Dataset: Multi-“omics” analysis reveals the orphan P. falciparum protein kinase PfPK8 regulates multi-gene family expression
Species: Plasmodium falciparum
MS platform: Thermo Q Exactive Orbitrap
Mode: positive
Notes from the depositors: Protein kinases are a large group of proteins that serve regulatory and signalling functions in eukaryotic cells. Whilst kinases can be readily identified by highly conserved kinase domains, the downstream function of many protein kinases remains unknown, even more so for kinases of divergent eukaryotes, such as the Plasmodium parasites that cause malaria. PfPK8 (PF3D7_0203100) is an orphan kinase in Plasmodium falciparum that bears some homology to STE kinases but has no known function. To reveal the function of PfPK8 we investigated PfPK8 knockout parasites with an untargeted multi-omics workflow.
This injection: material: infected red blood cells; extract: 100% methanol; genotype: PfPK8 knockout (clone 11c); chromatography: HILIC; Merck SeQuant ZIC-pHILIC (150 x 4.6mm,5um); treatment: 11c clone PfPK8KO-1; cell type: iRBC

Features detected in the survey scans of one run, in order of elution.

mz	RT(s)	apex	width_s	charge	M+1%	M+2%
86.060	918	9.2e5	6	-	-	-
507.181	918	3.0e5	12	-	-	-
371.036	918	2.3e5	8	-	-	-
278.099	918	1.6e5	11	-	-	-
229.155	918	1.5e5	11	-	-	-
427.231	919	5.6e5	25	-	-	-
402.268	919	4.1e5	329	-	-	-
340.205	919	3.1e5	17	-	-	-
172.170	919	2.7e5	314	-	-	-
372.269	919	1.4e5	36	-	-	-
215.128	919	1.3e5	9	-	-	-
104.077	920	8.4e5	4	-	-	-
100.112	920	2.3e5	8	-	-	-
230.139	920	1.8e5	102	-	-	-
599.400	921	1.9e5	4	-	-	-
405.198	921	1.6e5	12	-	-	-
272.172	922	7.9e5	16	1	7	-
231.027	922	5.0e5	12	-	-	-
184.056	922	4.6e5	12	-	-	-
315.158	922	3.4e5	9	-	-	-
253.008	922	2.9e5	12	-	-	-
474.184	922	2.7e5	10	-	-	-
260.149	922	2.1e5	263	-	-	-
248.053	922	2.1e5	18	-	-	-
105.068	922	1.9e5	5	-	-	-
194.118	922	1.8e5	119	-	-	-
351.251	922	1.7e5	7	-	-	-
348.070	922	1.6e5	8	-	-	-
188.128	922	1.4e5	54	-	-	-
332.156	922	1.3e5	12	-	-	-
156.063	923	3.0e5	9	-	-	-
146.165	923	2.7e5	10	-	-	-
330.073	923	2.4e5	10	-	-	-
473.235	923	2.0e5	12	-	-	-
335.192	923	1.9e5	8	-	-	-
244.139	923	1.7e5	7	-	-	-
178.059	923	1.6e5	9	-	-	-
266.148	924	2.4e5	12	-	-	-
358.208	924	2.0e5	9	-	-	-
156.066	924	1.7e5	7	-	-	-
415.229	925	4.1e5	10	1	24	-
333.177	926	2.5e5	11	-	-	-
485.333	926	2.2e5	35	-	-	-
270.070	926	1.5e5	8	-	-	-
304.032	926	1.3e5	5	-	-	-
286.044	926	1.3e5	4	-	-	-
761.588	926	1.2e5	7	-	-	-
211.084	927	1.3e6	10	-	-	-
342.142	927	2.0e5	9	-	-	-
258.181	927	1.4e5	29	-	-	-
235.093	928	5.5e5	16	1	13	-
340.216	928	4.5e5	9	-	-	-
100.112	928	1.9e5	8	-	-	-
132.066	928	1.9e5	29	-	-	-
409.154	928	1.8e5	14	-	-	-
296.116	928	1.6e5	16	-	-	-
397.208	928	1.3e5	12	-	-	-
329.244	928	1.2e5	8	-	-	-
292.114	929	8.5e5	8	1	10	-
345.141	929	2.3e5	11	-	-	-
176.961	929	2.1e5	10	-	-	-
256.928	929	1.6e5	8	-	-	-
302.565	929	1.6e5	5	-	-	-
221.077	930	8.5e5	14	1	9	-
306.059	930	5.9e5	7	-	-	-
414.882	930	2.1e5	12	-	-	-
120.966	930	1.9e5	12	-	-	-
218.943	930	1.7e5	6	-	-	-
98.984	931	9.8e5	4	-	-	-
340.303	931	4.5e5	22	-	-	-
491.892	931	4.2e5	7	-	-	-
174.016	931	3.8e5	10	-	-	-
148.060	931	3.5e5	59	-	-	-
438.842	931	2.3e5	10	-	-	-
394.104	931	2.3e5	9	-	-	-
341.054	931	2.2e5	16	-	-	-
213.016	931	1.8e5	11	-	-	-
122.091	931	1.8e5	12	-	-	-
417.161	931	1.7e5	14	-	-	-
336.894	931	1.6e5	11	-	-	-
97.028	931	1.4e5	10	-	-	-
462.348	931	1.4e5	11	-	-	-
343.306	932	1.9e5	13	-	-	-
277.731	932	1.4e5	27	-	-	-
437.133	933	5.7e5	14	1	20	-
192.138	933	1.9e5	73	-	-	-
476.201	934	1.8e5	18	-	-	-
714.153	934	1.4e5	19	-	-	-
144.982	935	7.1e5	332	-	-	-
360.140	935	4.0e5	22	-	-	-
146.980	935	3.0e5	322	-	-	-
112.051	935	1.6e5	8	-	-	-
336.069	935	1.6e5	12	-	-	-
416.860	936	8.2e5	10	1	4	-
363.187	936	3.0e5	18	-	-	-
339.754	936	1.3e5	8	-	-	-
422.035	937	2.7e5	11	-	-	-
417.049	937	2.0e5	7	-	-	-
514.838	937	1.8e5	7	-	-	-
122.072	937	1.6e5	18	-	-	-
